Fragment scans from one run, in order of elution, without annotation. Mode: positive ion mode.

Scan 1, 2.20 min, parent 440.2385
130.0453 15
134.0644 7
147.0719 55
156.0703 8
167.9851 7
169.1276 41
183.1409 8
197.1224 10
199.1280 8
226.1115 8
226.2094 8
227.0946 29
228.0169 9
229.1054 19
230.1052 17
238.0116 8
244.1230 100
245.1258 12
266.0864 8
269.1156 8
270.9034 8
283.1318 8
291.8530 9
294.1819 8
309.8777 9
314.8435 8
315.8445 8
321.1299 8
323.3723 8
325.1990 8
325.3461 8
373.3274 8
375.9260 8
411.4843 8
417.0833 8
437.2171 8

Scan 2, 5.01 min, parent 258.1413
70.0767 19
76.0776 18
87.9345 19
105.0306 18
149.1118 17
152.9471 22
158.0549 53
159.0407 17
159.0623 68
160.0704 27
162.0524 18
162.9728 17
171.0695 18
172.0709 21
175.0582 100
176.0647 26
183.0636 37
184.0720 81
186.0813 26
188.0633 47
194.9083 18
198.0843 84
198.9154 54
199.0887 54
199.9135 22
200.0655 31
200.9186 53
212.1017 25
216.9253 87
218.9326 24
222.0998 18
234.9341 80
235.9437 22
236.9378 63
237.1348 17
252.9517 32

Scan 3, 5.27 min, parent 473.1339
52.0670 13
155.1046 12
201.1399 11
227.0418 12
228.2872 12
229.1295 11
230.1483 14
237.9349 11
244.1556 21
266.1415 12
290.8921 15
309.1139 30
322.8217 16
339.2101 11
341.8676 13
348.8352 11
351.8172 12
352.8589 24
358.0226 14
381.6864 11
384.0790 12
409.1630 77
410.0975 13
410.1662 31
410.8244 12
411.8192 12
416.1414 12
424.8535 14
431.1948 15
434.6505 11
435.9495 13
438.3449 11
456.2265 14
464.2529 12
464.7073 13
473.1319 100

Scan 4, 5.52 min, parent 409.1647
105.0673 8
166.1572 7
193.8253 7
200.9312 7
201.0610 8
208.7740 9
215.1242 7
243.0769 9
253.9079 7
284.9924 7
286.9871 8
305.8412 8
308.8736 9
309.1498 7
314.8484 9
316.9059 7
321.2002 38
322.2098 11
333.1381 8
333.2470 8
334.8484 11
339.2105 43
340.2141 17
342.9018 8
343.2201 7
350.6877 7
350.8603 15
351.8471 7
352.8619 9
353.3261 7
357.2183 11
358.2265 10
364.3429 8
369.1959 7
370.8747 18
409.1656 100

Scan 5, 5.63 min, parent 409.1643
175.0652 5
185.0381 5
190.0062 6
194.1078 5
216.9485 5
223.9223 9
232.9419 5
235.9325 6
242.9095 5
251.0113 6
255.0548 6
266.7422 5
270.2294 5
273.1966 5
273.8414 6
279.1298 5
289.8956 5
290.8989 5
292.8937 5
309.1157 5
316.8405 9
320.1861 5
321.1997 11
322.2026 14
339.2126 29
340.2142 6
342.2244 6
343.1929 5
352.8633 11
353.8589 6
355.3667 5
357.2238 9
368.8704 9
370.8726 9
388.8792 6
409.1642 100

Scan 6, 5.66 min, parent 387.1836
101.0552 6
147.1149 10
175.0098 100
176.0122 6
181.0221 8
191.1402 5
193.0191 10
227.0385 10
231.0737 17
274.0949 4
275.0602 29
286.8557 4
287.0208 4
316.8412 5
331.1225 18
332.1227 13
333.1308 5
339.2115 5
341.8676 4

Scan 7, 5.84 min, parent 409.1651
125.1306 7
139.8721 8
153.0652 7
185.0733 8
250.9703 8
254.8801 7
270.8707 8
281.0443 7
281.9716 7
292.9063 7
306.8808 7
316.8434 13
317.1927 8
320.1967 8
320.8876 8
321.1984 32
332.8569 7
334.8511 15
339.2117 31
339.2651 8
340.2127 15
341.2270 10
350.2723 7
352.8560 13
354.8756 7
357.2138 7
357.2426 7
359.8615 7
364.8557 8
370.8767 17
371.8780 9
376.8289 7
381.9235 8
388.8861 8
407.4754 7
409.1630 100

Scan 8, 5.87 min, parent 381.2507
126.0066 13
127.0335 14
139.9050 13
144.0382 12
171.0559 46
173.0685 28
173.1335 12
204.9178 14
214.9153 15
218.8893 16
221.9220 13
227.1676 12
239.1606 12
255.8655 16
257.0089 17
260.9075 15
261.9077 16
264.0818 12
283.0582 15
284.1971 16
288.0326 13
291.8597 17
292.8920 13
296.8617 15
301.8319 14
312.8892 16
317.1006 16
320.8627 15
327.8696 13
333.2325 13
336.1545 15
341.8786 13
346.1766 14
350.8553 18
360.8961 17
381.2495 100

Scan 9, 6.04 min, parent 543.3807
144.0262 10
150.9634 17
188.0782 10
223.1623 10
270.1812 23
272.1935 100
273.1965 22
274.7176 11
316.8457 10
330.3774 11
330.8621 10
330.9634 9
368.9692 13
368.9793 13
369.4558 10
377.4625 22
379.7924 11
386.4607 12
386.9779 12
395.4799 32
395.9823 15
404.4762 10
408.4839 10
413.4961 10
418.7790 12
424.9584 12
428.8685 10
433.4831 12
442.4715 15
451.4792 22
451.9871 20
507.4357 12
507.4984 10
507.9932 12

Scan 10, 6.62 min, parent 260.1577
78.0191 5
131.0826 4
131.1669 6
146.0560 6
147.0630 12
159.0631 5
172.0684 4
175.0575 100
176.0640 7
188.0639 20
189.0713 7
190.0789 6
198.9258 9
200.0666 4
200.9215 17
217.9209 4
218.9316 11
234.9402 7
236.9398 9
254.9586 7
260.1580 76

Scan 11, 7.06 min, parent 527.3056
110.0675 13
137.1333 12
165.0463 15
171.0487 12
171.0851 12
186.0433 11
203.7663 11
211.1224 49
244.1627 35
256.1691 12
268.1408 13
270.7692 14
272.1905 41
273.1966 17
287.1117 11
315.1838 15
350.0250 11
357.1810 67
358.1779 31
359.1789 11
368.8979 14
373.8233 14
378.8239 21
381.2484 62
383.1408 12
392.8378 12
397.9597 14
412.2028 13
414.0099 12
420.1722 14
434.2981 15
452.7730 12
456.9193 12
463.8930 16
505.1487 11
527.3040 100

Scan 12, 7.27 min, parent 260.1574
45.9582 9
101.9992 6
103.0747 7
131.0303 7
132.0363 6
139.0898 6
144.9084 8
146.0547 10
147.0619 12
157.9289 6
161.0967 6
172.0743 7
172.9530 7
175.0578 92
175.1030 7
176.0604 17
186.0456 14
188.0637 12
189.0040 6
189.0739 19
194.9040 12
198.9248 14
199.9103 7
200.9214 10
202.0776 10
212.9108 7
216.9233 6
218.9236 10
221.0073 8
234.9443 11
235.9264 10
236.9421 14
238.9023 6
245.1840 6
252.9475 15
260.1574 100

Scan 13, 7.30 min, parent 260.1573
96.1280 6
110.0821 6
124.9727 9
133.0459 6
146.0538 13
147.0637 27
147.1148 6
148.0717 6
159.9123 6
160.0708 7
161.0428 7
162.0524 6
172.0665 7
175.0583 94
176.0645 23
176.9016 9
176.9281 6
176.9493 7
179.0936 6
187.0504 6
188.0643 23
190.0777 6
199.9352 7
200.1045 7
200.9182 28
201.9340 7
216.9237 11
218.9301 13
219.9293 6
235.9432 7
236.9389 10
250.9136 6
252.9393 7
258.1518 6
258.1745 9
260.1575 100

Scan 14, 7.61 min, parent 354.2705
98.9686 14
105.0204 9
117.0680 8
158.9955 9
168.0728 9
172.0717 22
186.0874 23
191.0660 12
194.9027 17
204.9947 8
213.0433 8
215.0833 8
226.1256 8
227.0537 9
238.1129 8
239.2714 9
242.9219 8
248.9357 10
249.0801 10
255.1183 10
255.1406 9
263.1129 9
265.8495 11
266.0085 11
272.8761 8
274.1575 8
290.8752 9
296.0988 10
311.2763 9
316.8846 12
316.9908 8
319.3786 9
321.2083 10
322.2037 8
330.8838 10
354.2703 100

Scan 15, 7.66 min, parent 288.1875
70.0267 7
106.9925 9
112.9894 8
113.9874 6
144.0788 6
145.9831 7
146.0573 18
147.0580 7
155.9032 10
156.8958 6
158.0614 9
169.9942 8
173.0760 7
175.0572 77
183.0683 6
184.1004 7
185.8995 8
186.0499 36
186.8962 7
188.0629 12
193.0452 8
196.0748 8
202.0848 7
203.0826 12
222.9038 8
225.7907 8
226.9339 8
227.0927 7
227.8967 9
230.1091 6
234.2430 7
244.1293 8
245.1703 8
259.0890 6
286.1701 31
288.1875 100

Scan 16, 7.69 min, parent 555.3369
86.0312 10
111.1113 8
187.0512 13
211.1250 18
223.8194 10
239.1533 10
240.9134 10
248.9562 8
258.0080 12
260.1595 11
267.1549 9
272.1194 9
273.0158 9
316.1238 11
330.8693 9
344.8641 9
357.1783 21
380.0522 10
385.2116 16
387.1852 16
409.2811 49
410.2798 10
411.1938 15
411.3068 12
412.1705 11
412.4976 10
436.0201 11
451.7680 9
457.5147 8
461.2193 9
480.9649 9
490.8371 9
535.3112 17
536.3076 8
537.3185 9
555.3359 100

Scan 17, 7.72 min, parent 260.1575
51.0757 5
56.0008 5
90.9878 5
126.9550 5
133.0484 5
146.0582 5
147.0622 15
158.0589 6
167.0249 5
172.0100 5
175.0580 100
176.0641 10
177.0630 6
186.0442 11
188.0658 25
189.0709 5
190.0775 5
193.9416 6
200.9216 11
201.9221 5
202.0816 5
203.2527 5
204.9301 5
211.1315 6
214.9375 6
216.9212 9
217.0950 5
230.9275 6
234.9302 5
236.9395 18
247.1036 5
248.9420 5
250.8597 5
252.9399 5
258.1794 8
260.1575 62

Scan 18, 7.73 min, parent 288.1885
87.0174 6
91.0485 6
97.1232 7
102.9193 7
110.0654 8
140.8571 7
146.0564 7
150.9977 8
156.9605 8
163.0541 7
168.9222 7
173.0733 7
174.0481 13
175.0576 49
176.0619 13
177.0630 6
183.0629 7
186.0507 16
186.0844 7
187.0517 23
188.0654 29
189.0749 6
192.0620 6
197.7774 6
201.0697 10
202.0805 7
203.0911 6
214.9171 7
222.9009 7
223.8551 6
239.0376 8
240.9234 10
244.9256 6
267.1484 6
286.1741 18
288.1880 100

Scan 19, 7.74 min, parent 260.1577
59.9177 8
66.9162 8
75.0730 6
118.9305 6
126.0244 7
134.9398 13
146.0538 12
147.0627 29
152.9692 6
168.9326 7
169.8023 7
173.1283 7
174.0497 7
175.0579 100
176.0637 10
186.0505 12
186.0855 7
188.0670 22
189.0728 11
198.9127 12
200.9204 12
202.8814 7
216.9274 7
218.9366 7
220.9245 6
223.0910 8
227.0927 7
234.9336 22
236.9384 23
238.9085 7
242.8847 6
247.1157 6
252.9485 6
254.0211 6
258.1773 14
260.1573 100

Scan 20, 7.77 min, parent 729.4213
267.1971 6
271.0933 6
315.0991 14
316.1016 14
322.8539 6
328.2190 6
336.2493 8
350.7436 10
353.2647 6
356.3159 8
371.2549 6
373.2505 8
395.1316 7
398.2256 6
414.8930 6
415.2105 12
416.2074 13
420.9554 7
437.3148 17
461.8731 6
466.4927 9
468.5097 7
479.8140 6
489.2843 6
506.1774 6
531.2589 17
537.1572 7
561.3162 6
580.4538 6
583.3710 8
592.5443 9
592.5976 9
644.5745 9
687.7019 7
720.7101 7
729.4207 100

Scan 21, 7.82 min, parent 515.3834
109.0993 7
129.9737 7
130.9984 6
203.1251 7
223.0434 7
231.1374 24
232.9753 6
239.2345 7
240.2274 7
275.1398 6
300.8789 8
307.2014 8
321.0515 7
322.2430 7
341.0296 6
343.7347 7
347.2544 7
348.1965 9
348.6754 6
350.2475 100
350.7462 50
351.2549 7
351.3324 8
364.1759 8
374.6852 7
404.8258 6
415.2048 6
439.8787 8
447.8532 7
453.8165 7
468.8370 7
473.2273 7
495.5652 7
498.8827 7
506.9384 7
513.3355 7

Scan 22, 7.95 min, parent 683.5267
350.2473 11
350.7521 6
353.2572 100
354.2603 28
355.2613 4

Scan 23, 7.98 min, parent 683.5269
301.9805 5
350.2468 11
350.7512 8
353.2569 100
353.3294 6
354.2583 33
361.7393 5
415.0345 5
472.9807 5
478.8037 4

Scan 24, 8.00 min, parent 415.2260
112.9876 15
122.0922 14
132.9727 19
137.0154 18
155.8585 17
175.0652 14
193.0424 17
207.0617 16
212.0516 16
239.2292 16
241.1148 25
266.7292 20
269.0732 19
275.7009 15
276.8879 14
286.0813 15
293.2682 18
295.1859 100
296.1925 23
306.8459 17
311.2026 15
313.1971 79
314.1971 34
316.8386 15
317.1360 17
331.2054 73
332.2106 23
333.8470 15
336.8697 19
339.2138 18
339.3017 14
351.2019 15
361.8414 19
377.3002 16
400.1729 15
413.3115 44

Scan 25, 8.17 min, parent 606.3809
107.0234 13
173.0733 13
177.1028 15
227.1197 14
278.8806 21
284.1569 14
305.2279 12
308.1504 12
327.2072 14
337.0887 13
344.7570 24
354.1454 14
370.8718 16
397.2117 14
413.2777 16
431.4799 14
464.7802 16
471.6881 17
481.9207 15
497.8481 15
511.3008 20
511.4627 12
519.7641 18
521.2389 13
524.7676 12
525.7534 16
529.2756 14
534.7673 23
546.7701 14
549.4150 13
565.9250 15
566.4267 14
590.7639 12
603.3760 12
604.3683 22
606.3768 100

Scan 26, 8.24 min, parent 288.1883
54.9107 6
84.0357 5
116.0630 6
130.0326 5
144.9084 8
146.0546 6
147.0689 6
151.0099 5
152.9471 5
156.0672 5
158.9206 6
159.9349 7
162.0448 5
172.8562 7
175.0570 39
176.0612 11
186.0482 24
187.0578 6
188.0644 30
189.0368 5
189.0688 8
190.0791 6
214.1218 7
215.0454 7
215.0892 7
225.1247 5
236.9449 5
239.9272 6
244.9318 5
245.0314 5
268.8840 7
269.1548 7
286.1723 17
288.1868 100

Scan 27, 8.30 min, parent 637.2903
197.2100 8
217.0774 6
226.9429 6
239.0714 8
260.9807 8
295.0980 9
309.2212 7
333.2180 7
337.0152 12
358.2258 6
393.0749 19
409.7230 8
419.2757 7
435.2230 6
437.1505 7
447.2726 6
455.1607 7
458.1531 7
469.1018 6
469.1342 6
486.5515 6
507.0594 10
525.0650 6
525.1733 32
527.1134 6
532.2496 6
540.8237 8
577.7255 6
579.9938 6
581.2284 100
581.4270 6
582.2352 27
583.2458 6
584.2794 8
609.3712 8
637.2899 40

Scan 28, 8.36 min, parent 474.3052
169.1912 16
221.1717 20
222.1769 12
225.1635 17
250.1658 40
260.1595 14
276.1569 14
294.1716 15
300.0135 15
306.1460 14
310.8623 14
312.8610 14
321.2083 15
322.8788 17
338.2181 22
340.2844 14
346.2025 18
358.8435 17
363.1608 40
364.1645 13
381.1891 16
405.0099 18
411.8071 13
414.2730 17
419.2294 28
420.2619 16
423.1560 16
429.3217 14
454.2997 13
458.1105 18
471.2390 13
471.2888 18
471.3590 30
472.3619 15
472.4371 24
474.3071 100

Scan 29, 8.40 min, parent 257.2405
103.0727 11
105.0654 10
107.0810 9
111.0798 9
118.9956 9
121.0964 11
124.8971 13
127.1366 10
129.1338 11
134.0552 9
134.9375 9
146.0565 8
153.9400 10
157.0802 9
158.9278 12
159.0632 10
159.9827 10
169.9397 8
174.0481 11
174.9257 8
175.0571 100
176.0626 9
179.0643 14
186.0509 27
186.0867 8
187.0566 10
188.0663 23
189.0724 9
195.0512 9
198.9316 10
199.0607 10
200.0674 11
202.0804 9
214.1276 11
216.9338 8
220.0739 11

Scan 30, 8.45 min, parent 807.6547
80.0081 10
147.9821 10
219.1631 9
225.1545 11
261.2289 12
295.1861 63
296.1869 16
297.1779 10
301.3103 11
313.1967 100
314.2000 16
317.1786 12
331.1624 11
331.2070 94
332.2052 12
345.2188 12
347.2507 9
348.7237 11
395.3056 10
435.1566 9
453.1642 10
529.3489 11
537.7336 10
551.2068 9
551.4214 68
552.4230 29
553.4268 25
569.4358 14
569.5159 10
570.4306 15
570.5289 10
593.4453 9
767.3452 12
785.3702 12
804.2675 12
804.5665 14

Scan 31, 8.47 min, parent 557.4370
112.0231 25
138.8483 18
150.9391 17
151.1053 13
165.9854 16
173.0742 26
174.0796 14
183.1302 14
189.0806 14
193.8613 13
208.0647 16
223.0405 14
227.1197 14
227.9748 14
245.1529 31
256.8745 15
263.2097 16
271.1785 13
288.9143 14
297.1917 14
298.2109 15
300.8754 14
301.2062 100
302.2039 27
317.1892 13
355.0705 14
359.0583 15
378.2899 14
378.7814 16
403.3983 14
439.2323 19
451.1763 15
460.1691 21
513.1101 14
513.1735 20
515.2754 16

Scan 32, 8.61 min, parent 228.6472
57.8905 12
64.0036 9
95.0791 19
98.9712 21
100.9833 9
104.9801 12
109.0972 16
111.1134 23
112.0210 17
112.9881 47
115.9902 12
130.9971 100
133.0255 10
133.0920 12
134.9872 10
135.0774 8
149.0067 87
149.0706 6
150.0070 13
167.0202 18
169.0282 15
185.1020 25
186.1220 13
198.1134 17
198.1973 5
200.1313 12
203.9338 14
212.1222 12
213.1362 7
214.1363 14
215.1388 13
226.9758 12
227.1471 41

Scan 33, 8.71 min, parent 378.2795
111.1134 33
112.0238 42
112.1178 27
123.1185 25
125.0906 24
137.1287 32
152.0064 30
169.0774 32
186.0189 28
217.1423 33
223.0443 52
224.9009 27
240.9193 31
245.2152 27
254.1578 39
261.8723 33
262.8904 26
267.2719 30
272.8712 25
295.1789 31
298.2213 23
305.0160 30
310.8719 27
319.3964 27
324.2169 52
341.2323 32
341.2950 32
342.2318 100
343.2223 26
343.2960 28
348.8909 29
351.2317 33
359.2448 24
369.2265 34
375.2437 23
376.3117 39

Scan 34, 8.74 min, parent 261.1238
59.9655 7
73.8800 8
79.0980 8
81.0648 7
98.9726 8
100.9413 8
100.9853 7
104.0463 9
104.9960 9
112.9863 9
114.9855 7
130.0644 9
130.9994 31
144.0788 10
146.0576 8
147.0630 8
149.0064 17
157.9889 7
158.0557 18
161.0361 7
162.0511 7
162.9982 7
164.1455 9
174.0481 9
174.8941 7
175.0587 100
176.0623 22
177.0631 7
186.0460 8
186.0894 10
188.0680 16
189.0725 13
194.9095 9
202.0832 12
206.9244 9
230.9244 7

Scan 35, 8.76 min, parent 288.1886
46.0068 9
117.9888 17
118.0623 15
130.0661 15
133.0507 10
134.9387 11
146.0589 13
147.0665 17
148.0620 11
159.0611 14
162.0524 11
174.0534 25
175.0561 100
176.0617 12
177.0445 15
177.0631 16
183.0656 14
183.2082 12
186.0507 44
187.0552 29
188.0640 12
188.0863 15
189.0778 11
200.0624 13
200.0975 10
201.0835 17
202.0804 12
212.9156 12
230.1193 16
235.0260 11
240.9110 12
269.1091 11
271.1195 12
272.1182 9
286.1724 29
288.1870 92

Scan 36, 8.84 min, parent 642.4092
161.1118 13
166.0880 15
171.0981 15
174.9336 10
188.0958 13
253.2822 12
273.1999 10
277.2819 13
288.9129 27
317.1856 12
338.2108 14
338.3388 10
353.2102 13
359.2769 13
366.1219 10
390.2126 12
434.8537 10
437.9160 11
442.8707 12
458.8473 10
462.8269 10
469.3276 10
471.3124 12
483.8132 13
515.5057 11
526.8353 11
528.8442 14
530.8052 18
548.7998 10
558.0036 14
562.4290 10
567.7720 11
607.6636 11
610.8647 11
626.4435 13
642.4106 100

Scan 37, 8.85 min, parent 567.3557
102.0675 5
124.9171 4
146.1489 4
158.9593 5
176.0746 4
226.9444 11
260.0183 5
263.1886 4
276.9342 5
277.1701 100
278.1337 4
278.1750 35
279.1844 16
327.1522 75
328.1559 15
329.1653 14
330.1606 6
407.2466 4
485.3896 4
489.3371 4
567.3524 6

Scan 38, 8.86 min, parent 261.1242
67.0285 10
86.9339 9
99.1151 7
125.0795 12
130.0607 19
135.1005 8
145.9302 9
146.0552 8
147.0619 23
149.0074 9
156.0125 7
156.1095 9
156.8858 8
159.0581 9
160.0733 10
160.9377 10
168.1347 10
169.1188 11
170.8121 8
175.0575 100
176.0244 7
176.0641 25
177.0657 8
185.8995 8
187.0525 9
188.0650 70
189.0724 7
190.0821 11
192.9042 7
194.9012 8
199.9136 9
202.0791 8
221.0931 9
230.9305 12
235.8745 10
261.1218 16

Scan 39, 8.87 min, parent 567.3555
106.0195 4
226.9397 9
277.1702 100
278.1735 27
278.2101 5
279.1844 12
327.1524 42
328.1533 15
329.1658 13
395.7961 5
567.3516 6

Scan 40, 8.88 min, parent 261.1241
60.9118 11
67.0350 8
83.9901 12
97.1291 12
118.9999 11
119.8476 13
123.1119 9
124.0007 11
130.0644 8
130.9980 20
138.9397 10
146.0612 8
147.0728 19
149.0075 9
157.0453 8
163.0084 8
164.9237 11
166.9118 9
175.0574 100
176.0598 40
178.9392 9
187.9064 7
188.0643 51
189.0726 10
190.0802 9
203.0798 13
213.9093 12
246.1099 9
247.1231 13
258.2317 9
259.1530 9
261.1216 8

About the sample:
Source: Pseudomonas aeruginosa
Instrument: maXis
Run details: strain: clinical isolate; extract: crude extract; method: maXis
Project: Pseudomonas aeruginosa clinic isolates crude extraction Dataset
Accession: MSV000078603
